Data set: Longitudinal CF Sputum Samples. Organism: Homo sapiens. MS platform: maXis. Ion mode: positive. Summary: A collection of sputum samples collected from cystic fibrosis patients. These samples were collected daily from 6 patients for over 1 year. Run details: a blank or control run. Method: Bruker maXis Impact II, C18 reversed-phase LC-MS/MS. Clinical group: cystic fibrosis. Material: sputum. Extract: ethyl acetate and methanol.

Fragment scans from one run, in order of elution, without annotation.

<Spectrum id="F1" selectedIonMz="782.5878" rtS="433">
<MZ>184.074 337.273 389.303 361.279 639.570 339.288 641.580 269.222 387.291 185.077</MZ>
<int>9999 1142 964 672 399 369 345 301 253 249</int>
</Spectrum>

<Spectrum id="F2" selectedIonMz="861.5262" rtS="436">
<MZ>603.534 605.540 184.077 604.538 601.506 283.023 602.519 245.228 859.586 391.394</MZ>
<int>9999 5468 3137 2888 1203 1080 1006 984 977 926</int>
</Spectrum>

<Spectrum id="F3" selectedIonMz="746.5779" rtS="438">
<MZ>184.075 605.545 603.534 361.272 604.535 185.078 606.551 265.254 744.591 339.290</MZ>
<int>9999 2135 1597 1147 1078 966 828 382 376 362</int>
</Spectrum>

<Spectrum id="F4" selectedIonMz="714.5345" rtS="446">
<MZ>184.073 577.514 339.294 95.091 575.498 125.006 353.302 576.529 146.984 251.237</MZ>
<int>9999 1684 1610 519 491 420 395 364 356 337</int>
</Spectrum>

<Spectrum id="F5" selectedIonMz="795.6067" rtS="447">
<MZ>184.074 606.551 607.551 795.610 185.077 608.557 146.982</MZ>
<int>9999 1518 903 646 499 268 219</int>
</Spectrum>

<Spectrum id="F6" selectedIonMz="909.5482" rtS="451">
<MZ>283.018 629.537 909.550 184.075 627.532 650.524 628.551 105.072 649.501 185.077</MZ>
<int>9999 4982 4035 3064 2154 1987 1838 1191 1191 1033</int>
</Spectrum>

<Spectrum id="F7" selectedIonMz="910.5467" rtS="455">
<MZ>283.018 629.545 184.073 824.536 605.551 910.536 631.566 341.298 847.497 584.562</MZ>
<int>9999 3484 3139 1460 1433 1222 1161 1091 1091 1037</int>
</Spectrum>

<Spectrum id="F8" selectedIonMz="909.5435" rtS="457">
<MZ>283.019 184.074 909.554 629.551 649.511 267.269 628.531 651.510 630.546 295.152</MZ>
<int>9999 3686 3593 3252 1676 1226 1134 1051 992 976</int>
</Spectrum>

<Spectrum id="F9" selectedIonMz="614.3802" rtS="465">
<MZ>264.267 138.056 520.505 168.066 265.274 186.078 126.056 205.090 204.085 521.515</MZ>
<int>9999 8310 6879 6157 3361 2795 2488 2459 2420 2267</int>
</Spectrum>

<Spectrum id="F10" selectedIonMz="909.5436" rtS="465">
<MZ>283.018 184.073 909.546 629.544 649.517 628.532 627.523 630.550 651.528 209.073</MZ>
<int>9999 4084 2676 1824 1786 1695 1553 1341 1175 1070</int>
</Spectrum>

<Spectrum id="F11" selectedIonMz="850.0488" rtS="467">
<MZ>184.074 807.995 850.040 846.645 589.525 591.568 120.081 819.003 483.307 366.134</MZ>
<int>9999 1755 989 695 662 615 492 440 435 431</int>
</Spectrum>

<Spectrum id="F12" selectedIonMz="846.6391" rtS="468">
<MZ>184.076 808.001 846.633 659.594 842.597 185.080 81.076 605.538 657.577 219.133</MZ>
<int>9999 1670 1134 747 689 662 604 572 535 525</int>
</Spectrum>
